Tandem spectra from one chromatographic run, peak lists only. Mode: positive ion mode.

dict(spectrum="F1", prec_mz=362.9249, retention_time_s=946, ions={199.870: 7, 216.938: 9, 225.047: 25, 226.952: 100, 226.970: 15, 232.081: 7, 236.898: 7, 241.881: 7, 246.890: 8, 267.979: 7, 312.952: 9, 312.998: 8, 336.922: 12, 347.079: 9})

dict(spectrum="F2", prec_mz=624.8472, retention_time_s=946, ions={216.920: 18, 225.052: 35, 225.065: 12, 226.059: 13, 226.951: 100, 288.919: 12, 352.895: 15, 352.912: 16, 362.928: 21, 420.882: 27, 430.917: 15, 472.905: 11, 488.875: 12, 512.962: 11})

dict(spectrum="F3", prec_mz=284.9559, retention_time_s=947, ions={195.099: 47, 199.913: 41, 216.939: 100, 216.949: 71, 235.120: 43, 241.088: 74, 242.050: 48, 245.111: 43, 251.176: 52, 265.191: 52, 269.261: 55, 271.267: 41, 283.066: 52, 283.117: 48})

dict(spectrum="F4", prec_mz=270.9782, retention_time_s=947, ions={213.920: 20, 223.203: 27, 224.071: 23, 225.051: 100, 225.225: 23, 226.048: 19, 227.106: 23, 238.116: 19, 251.200: 26, 253.130: 21, 255.170: 23, 256.269: 40, 266.073: 25, 269.196: 23})

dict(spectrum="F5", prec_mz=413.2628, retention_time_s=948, ions={200.962: 15, 204.944: 15, 208.108: 15, 216.921: 34, 220.927: 15, 226.943: 30, 226.957: 51, 227.967: 16, 269.015: 32, 301.143: 23, 345.077: 53, 346.074: 24, 365.051: 15, 413.262: 100})

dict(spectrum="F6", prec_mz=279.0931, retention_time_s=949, ions={201.049: 17, 201.169: 2, 202.055: 2, 206.022: 2, 210.973: 1, 219.056: 8, 219.178: 2, 221.936: 2, 236.041: 1, 240.109: 2, 250.145: 2, 250.179: 1, 276.862: 2, 279.093: 100})

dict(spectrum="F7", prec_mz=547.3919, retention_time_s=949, ions={198.954: 7, 211.020: 8, 216.920: 7, 225.053: 24, 226.952: 55, 267.099: 7, 293.039: 8, 305.139: 100, 306.138: 27, 318.794: 8, 323.152: 22, 324.148: 7, 336.802: 10, 471.795: 8})

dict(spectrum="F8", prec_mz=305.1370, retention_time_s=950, ions={202.996: 6, 204.964: 8, 220.054: 7, 225.018: 9, 241.862: 6, 244.175: 10, 245.027: 8, 245.117: 100, 245.149: 6, 246.111: 8, 246.131: 10, 268.179: 10, 286.152: 5, 291.213: 7})

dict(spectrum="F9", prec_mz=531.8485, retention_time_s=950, ions={200.949: 20, 225.054: 37, 226.060: 9, 226.952: 100, 256.948: 10, 262.922: 10, 326.861: 9, 329.202: 9, 336.807: 9, 336.923: 12, 361.025: 29, 362.928: 17, 430.912: 20, 465.214: 16})

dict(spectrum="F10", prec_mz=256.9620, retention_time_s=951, ions={196.006: 26, 199.139: 100, 201.056: 51, 211.200: 58, 212.082: 26, 225.087: 65, 229.173: 35, 237.233: 51, 238.245: 51, 240.090: 49, 242.000: 51, 243.295: 37, 255.175: 37})

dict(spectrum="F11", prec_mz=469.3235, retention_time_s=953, ions={200.951: 13, 225.057: 9, 226.950: 8, 245.118: 100, 245.149: 7, 245.162: 6, 246.114: 11, 246.126: 15, 263.139: 4, 267.096: 10, 283.172: 21, 317.273: 4, 335.029: 8, 336.929: 6})

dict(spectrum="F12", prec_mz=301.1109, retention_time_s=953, ions={204.771: 7, 210.087: 11, 218.035: 11, 222.968: 7, 223.071: 9, 233.104: 9, 245.117: 100, 245.133: 38, 245.156: 10, 246.117: 15, 263.008: 8, 265.205: 9, 283.228: 7, 299.225: 18})

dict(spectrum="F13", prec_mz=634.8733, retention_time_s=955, ions={200.954: 4, 225.051: 34, 226.055: 8, 226.951: 100, 226.973: 7, 226.984: 7, 247.034: 5, 294.946: 5, 333.032: 5, 361.030: 22, 362.925: 52, 430.916: 41, 431.920: 5, 498.893: 7})

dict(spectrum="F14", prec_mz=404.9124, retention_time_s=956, ions={195.127: 19, 200.941: 30, 200.954: 100, 200.981: 17, 215.196: 12, 225.055: 42, 258.969: 10, 267.100: 22, 299.111: 12, 307.911: 11, 313.001: 12, 334.950: 11, 335.031: 10, 379.027: 22})

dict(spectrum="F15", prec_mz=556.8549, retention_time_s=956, ions={200.953: 18, 216.923: 21, 218.916: 22, 225.053: 100, 226.953: 83, 257.249: 18, 284.959: 21, 288.919: 22, 293.039: 17, 352.901: 97, 362.920: 19, 371.231: 28, 422.995: 18, 430.907: 28})

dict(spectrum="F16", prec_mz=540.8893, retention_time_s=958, ions={200.953: 62, 225.045: 11, 226.054: 7, 226.953: 41, 226.976: 8, 242.929: 9, 267.099: 9, 270.975: 9, 327.202: 28, 330.846: 10, 336.926: 100, 362.927: 11, 404.912: 22, 407.023: 10})

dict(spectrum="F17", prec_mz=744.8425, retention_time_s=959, ions={200.954: 59, 200.969: 13, 216.921: 15, 225.041: 11, 225.054: 17, 226.953: 100, 226.981: 11, 244.920: 10, 352.889: 11, 362.926: 27, 430.905: 26, 472.899: 24, 540.887: 25, 608.877: 13})

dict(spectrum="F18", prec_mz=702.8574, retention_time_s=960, ions={200.952: 8, 225.056: 10, 226.952: 100, 227.957: 6, 294.883: 5, 294.889: 3, 294.938: 15, 352.893: 5, 361.021: 7, 362.925: 27, 362.942: 14, 430.919: 45, 498.905: 20, 566.898: 12})

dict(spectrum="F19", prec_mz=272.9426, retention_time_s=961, ions={201.093: 34, 203.140: 10, 217.071: 14, 225.053: 100, 226.060: 24, 226.195: 11, 227.054: 16, 231.017: 10, 231.033: 10, 233.085: 12, 243.030: 15, 254.139: 13, 255.175: 11, 256.264: 12})

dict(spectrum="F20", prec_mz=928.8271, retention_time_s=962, ions={226.953: 100, 226.977: 15, 242.928: 12, 263.237: 19, 362.928: 12, 430.910: 15, 566.874: 14, 599.496: 41, 599.527: 12, 600.509: 25, 631.573: 71, 632.562: 31, 632.582: 48, 928.827: 63})

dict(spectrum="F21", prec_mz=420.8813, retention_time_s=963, ions={216.921: 100, 217.004: 23, 218.924: 26, 225.051: 79, 225.074: 22, 226.957: 79, 228.960: 18, 239.154: 28, 284.956: 21, 288.914: 22, 293.044: 17, 300.916: 22, 322.959: 23, 353.831: 19})

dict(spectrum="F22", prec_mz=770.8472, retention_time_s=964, ions={198.957: 5, 200.952: 8, 225.053: 20, 226.951: 100, 361.029: 7, 362.925: 15, 430.908: 15, 498.883: 6, 498.902: 16, 566.885: 10, 634.865: 4, 634.887: 3})

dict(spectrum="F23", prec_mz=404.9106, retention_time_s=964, ions={195.123: 15, 195.142: 9, 200.950: 100, 226.950: 12, 243.198: 14, 267.106: 11, 270.969: 10, 270.997: 8, 283.053: 8, 298.040: 8, 363.047: 8, 374.117: 8, 375.795: 8, 379.023: 18})

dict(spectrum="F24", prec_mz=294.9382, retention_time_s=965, ions={203.070: 42, 204.141: 5, 225.052: 90, 226.062: 11, 226.949: 100, 226.973: 11, 227.062: 5, 235.080: 6, 235.870: 6, 239.033: 6, 241.772: 5, 245.121: 7, 249.132: 13, 268.169: 6})

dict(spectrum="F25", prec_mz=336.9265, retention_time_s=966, ions={194.879: 18, 200.041: 22, 200.956: 21, 203.855: 23, 205.067: 26, 225.055: 89, 226.892: 34, 229.062: 23, 245.117: 100, 252.867: 19, 257.164: 25, 267.093: 46, 269.854: 21, 312.035: 20})

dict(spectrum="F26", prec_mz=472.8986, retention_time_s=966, ions={198.962: 10, 200.952: 100, 225.051: 18, 226.053: 9, 226.952: 94, 271.005: 6, 294.920: 14, 294.936: 11, 307.008: 11, 335.024: 9, 336.926: 15, 339.038: 10, 361.031: 13, 470.376: 9})

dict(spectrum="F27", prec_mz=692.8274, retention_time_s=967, ions={200.949: 24, 216.921: 26, 225.052: 45, 226.952: 100, 242.924: 10, 246.945: 8, 361.043: 9, 362.928: 16, 420.885: 30, 420.932: 9, 430.915: 23, 488.870: 14, 498.899: 9, 556.840: 7})

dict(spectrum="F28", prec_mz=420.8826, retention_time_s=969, ions={201.020: 13, 216.923: 96, 216.949: 12, 217.079: 31, 218.916: 16, 225.054: 40, 226.952: 100, 245.114: 23, 254.948: 12, 282.885: 17, 282.954: 15, 288.154: 12, 288.940: 11, 419.349: 22})

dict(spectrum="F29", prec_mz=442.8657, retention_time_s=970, ions={200.949: 15, 226.947: 100, 260.889: 17, 262.895: 22, 278.858: 15, 288.920: 16, 306.838: 15, 306.891: 50, 336.936: 15, 411.010: 15, 423.499: 16, 441.239: 21, 441.291: 21, 441.335: 37})

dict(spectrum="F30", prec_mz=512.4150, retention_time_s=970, ions={226.950: 100, 242.926: 14, 247.037: 11, 306.897: 17, 327.198: 64, 330.809: 14, 350.998: 16, 377.899: 17, 381.798: 18, 414.973: 22, 453.807: 14, 466.848: 13, 473.296: 11, 489.802: 40})

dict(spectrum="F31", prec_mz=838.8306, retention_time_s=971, ions={200.950: 8, 226.951: 100, 294.938: 7, 361.024: 6, 362.926: 14, 383.005: 4, 430.914: 16, 498.898: 6, 498.916: 6, 566.892: 8, 634.864: 6, 634.882: 5, 702.840: 5, 702.868: 11})

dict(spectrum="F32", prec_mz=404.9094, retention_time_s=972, ions={200.956: 100, 203.066: 10, 218.022: 10, 222.075: 13, 230.907: 11, 267.099: 35, 270.983: 22, 277.920: 10, 281.266: 11, 288.924: 10, 342.191: 10, 347.390: 13, 360.323: 17, 403.305: 15})

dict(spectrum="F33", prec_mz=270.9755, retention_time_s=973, ions={197.131: 14, 204.995: 19, 209.987: 17, 210.129: 14, 223.208: 13, 224.933: 15, 225.054: 100, 226.046: 14, 226.062: 16, 228.080: 13, 228.124: 16, 243.064: 15, 255.231: 16, 256.260: 23})

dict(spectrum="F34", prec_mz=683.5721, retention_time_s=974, ions={200.957: 7, 218.927: 7, 220.935: 6, 225.056: 18, 226.950: 72, 255.205: 7, 361.032: 12, 362.931: 11, 408.944: 7, 420.888: 10, 430.913: 19, 431.924: 7, 495.269: 9, 683.576: 100})

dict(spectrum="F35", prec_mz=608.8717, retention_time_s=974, ions={200.949: 42, 200.952: 34, 200.968: 20, 225.052: 34, 226.949: 100, 245.118: 11, 257.259: 11, 267.094: 14, 311.038: 12, 336.924: 59, 362.925: 11, 403.075: 10, 404.916: 27, 472.905: 39})

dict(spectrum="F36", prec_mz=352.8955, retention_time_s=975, ions={206.968: 24, 216.922: 29, 225.050: 61, 226.145: 19, 226.951: 57, 236.879: 19, 245.118: 100, 266.043: 19, 269.032: 26, 280.091: 19, 287.923: 20, 304.910: 19, 335.244: 19, 338.340: 24})

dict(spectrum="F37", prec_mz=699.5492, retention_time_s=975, ions={225.053: 28, 226.950: 100, 226.975: 12, 264.987: 5, 361.011: 6, 361.028: 17, 362.926: 23, 420.890: 9, 424.901: 6, 430.911: 43, 498.888: 9, 566.885: 7, 566.910: 5, 699.547: 24})

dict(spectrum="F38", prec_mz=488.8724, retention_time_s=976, ions={216.921: 76, 216.946: 17, 225.054: 72, 226.950: 100, 227.954: 19, 242.923: 19, 284.890: 15, 284.905: 19, 284.995: 21, 295.953: 20, 327.017: 15, 352.890: 15, 374.890: 16, 419.026: 16})

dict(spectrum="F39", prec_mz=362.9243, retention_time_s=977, ions={209.998: 4, 224.938: 4, 225.051: 38, 226.055: 11, 226.953: 100, 227.956: 4, 227.972: 4, 228.060: 4, 248.915: 4, 249.930: 5, 265.034: 8, 296.989: 4, 304.905: 4, 361.322: 5})

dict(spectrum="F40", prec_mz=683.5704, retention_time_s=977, ions={198.956: 4, 200.953: 6, 218.923: 5, 220.944: 4, 225.053: 6, 226.953: 26, 265.044: 5, 361.029: 6, 362.924: 5, 382.348: 4, 383.358: 6, 395.017: 4, 430.912: 8, 683.574: 100})

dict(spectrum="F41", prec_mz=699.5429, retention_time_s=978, ions={200.950: 6, 220.937: 7, 225.052: 42, 226.952: 100, 227.955: 9, 288.918: 14, 361.028: 12, 362.924: 25, 430.917: 23, 497.004: 6, 498.893: 20, 498.911: 8, 566.893: 10, 699.545: 41})

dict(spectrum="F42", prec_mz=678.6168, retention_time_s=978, ions={200.952: 9, 225.054: 7, 226.951: 22, 255.210: 23, 256.213: 7, 263.240: 5, 311.273: 6, 336.921: 5, 381.350: 100, 382.355: 28, 404.913: 6, 495.268: 6, 663.453: 5, 663.458: 5})

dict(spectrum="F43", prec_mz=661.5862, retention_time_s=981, ions={200.950: 21, 225.059: 14, 226.952: 100, 226.985: 12, 247.029: 12, 288.925: 11, 334.934: 10, 352.998: 10, 361.022: 9, 361.027: 13, 362.923: 15, 430.921: 9, 430.941: 8, 524.928: 9})

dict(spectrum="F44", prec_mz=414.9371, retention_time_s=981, ions={210.980: 39, 216.925: 16, 225.056: 17, 226.954: 100, 271.161: 13, 277.907: 10, 285.020: 14, 345.083: 18, 346.075: 17, 346.951: 12, 347.077: 18, 367.070: 14, 387.976: 10, 413.280: 12})

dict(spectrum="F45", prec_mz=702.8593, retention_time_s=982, ions={216.919: 6, 225.054: 16, 226.951: 100, 226.981: 6, 362.926: 23, 430.912: 54, 430.932: 11, 431.919: 6, 432.921: 6, 498.900: 17, 566.855: 7, 566.893: 14, 699.551: 9, 700.559: 8})

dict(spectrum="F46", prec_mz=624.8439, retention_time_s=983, ions={216.923: 32, 225.054: 40, 226.950: 100, 242.924: 12, 283.258: 11, 284.958: 11, 288.925: 19, 336.927: 10, 352.900: 22, 352.923: 10, 361.019: 15, 362.917: 19, 420.888: 22, 488.875: 12})

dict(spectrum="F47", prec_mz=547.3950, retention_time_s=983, ions={198.956: 13, 225.056: 15, 226.951: 65, 305.141: 100, 306.147: 27, 323.147: 30, 336.799: 9, 345.052: 10, 345.085: 8, 346.951: 11, 365.144: 14, 435.050: 9, 479.238: 10, 489.816: 8})

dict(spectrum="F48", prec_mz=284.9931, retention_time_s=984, ions={194.949: 55, 198.211: 64, 203.881: 72, 212.138: 53, 219.081: 53, 223.176: 62, 225.048: 53, 230.078: 60, 241.077: 100, 241.113: 55, 245.128: 60, 255.980: 60, 267.195: 57, 269.108: 57})

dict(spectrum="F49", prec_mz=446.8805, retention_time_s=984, ions={208.952: 17, 225.057: 19, 226.952: 100, 238.900: 13, 241.006: 15, 242.927: 82, 245.116: 14, 305.285: 15, 307.195: 13, 320.915: 23, 328.107: 14, 334.927: 15, 379.022: 19, 445.332: 17})

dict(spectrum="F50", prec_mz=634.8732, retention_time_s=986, ions={225.054: 46, 225.069: 6, 226.950: 100, 227.048: 5, 265.035: 6, 265.047: 7, 293.037: 5, 294.937: 6, 361.029: 19, 362.926: 67, 362.952: 7, 430.909: 55, 497.017: 5, 499.894: 5})

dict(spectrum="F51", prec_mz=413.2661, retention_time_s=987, ions={202.957: 15, 210.975: 22, 225.054: 32, 226.954: 100, 226.972: 15, 233.076: 15, 252.169: 15, 272.170: 17, 301.140: 15, 327.062: 20, 345.078: 75, 345.128: 14, 347.953: 15, 413.267: 47})

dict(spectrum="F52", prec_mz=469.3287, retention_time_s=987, ions={198.956: 6, 200.952: 28, 218.919: 10, 221.133: 7, 226.951: 14, 245.115: 100, 245.147: 18, 246.124: 19, 262.923: 12, 262.952: 6, 288.916: 9, 327.067: 6, 437.163: 6, 469.329: 32})

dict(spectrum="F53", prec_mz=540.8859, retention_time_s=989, ions={200.951: 100, 225.052: 11, 225.068: 7, 226.954: 77, 270.970: 8, 272.941: 8, 327.200: 14, 330.845: 9, 336.794: 7, 336.922: 63, 361.019: 10, 361.028: 12, 362.910: 9, 404.914: 22})

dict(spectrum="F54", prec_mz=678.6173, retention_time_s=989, ions={200.953: 35, 200.974: 10, 225.054: 33, 226.951: 63, 255.207: 16, 336.925: 24, 362.926: 12, 381.349: 100, 382.355: 33, 404.916: 18, 472.894: 16, 472.910: 15, 661.592: 12, 663.453: 10})

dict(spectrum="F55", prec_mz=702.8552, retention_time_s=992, ions={198.959: 3, 200.952: 6, 225.053: 19, 226.951: 100, 226.977: 8, 227.955: 6, 293.038: 4, 294.940: 5, 361.027: 6, 362.928: 15, 430.911: 66, 498.904: 22, 566.892: 19, 634.874: 7})

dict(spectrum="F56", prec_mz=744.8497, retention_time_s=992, ions={200.953: 54, 225.052: 27, 226.951: 100, 226.980: 12, 274.965: 8, 288.925: 17, 294.940: 9, 335.056: 9, 361.027: 26, 379.021: 7, 430.912: 9, 472.909: 16, 540.883: 9, 544.954: 7})

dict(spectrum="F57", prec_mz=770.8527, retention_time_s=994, ions={198.961: 5, 216.920: 9, 225.054: 6, 226.951: 100, 227.955: 4, 288.920: 6, 294.940: 4, 361.032: 9, 362.922: 9, 430.908: 10, 498.898: 21, 498.921: 5, 566.891: 11, 634.877: 5})

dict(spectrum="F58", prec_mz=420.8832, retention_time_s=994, ions={195.121: 12, 198.953: 10, 216.923: 100, 216.965: 11, 218.927: 12, 225.053: 38, 226.055: 7, 226.950: 54, 239.153: 8, 241.001: 7, 241.164: 12, 242.117: 6, 287.087: 7, 295.061: 7})

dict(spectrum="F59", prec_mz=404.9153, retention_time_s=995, ions={195.118: 12, 200.953: 100, 203.071: 12, 210.977: 11, 216.929: 12, 225.915: 12, 226.949: 21, 259.882: 11, 267.105: 12, 276.906: 12, 361.011: 12, 367.272: 20, 379.023: 18, 389.271: 12})

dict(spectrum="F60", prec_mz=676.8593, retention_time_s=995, ions={200.953: 55, 225.050: 43, 226.951: 100, 336.923: 47, 361.033: 16, 379.336: 18, 381.334: 14, 381.354: 74, 382.362: 13, 404.909: 56, 430.907: 20, 472.889: 22, 540.894: 31, 608.876: 13})
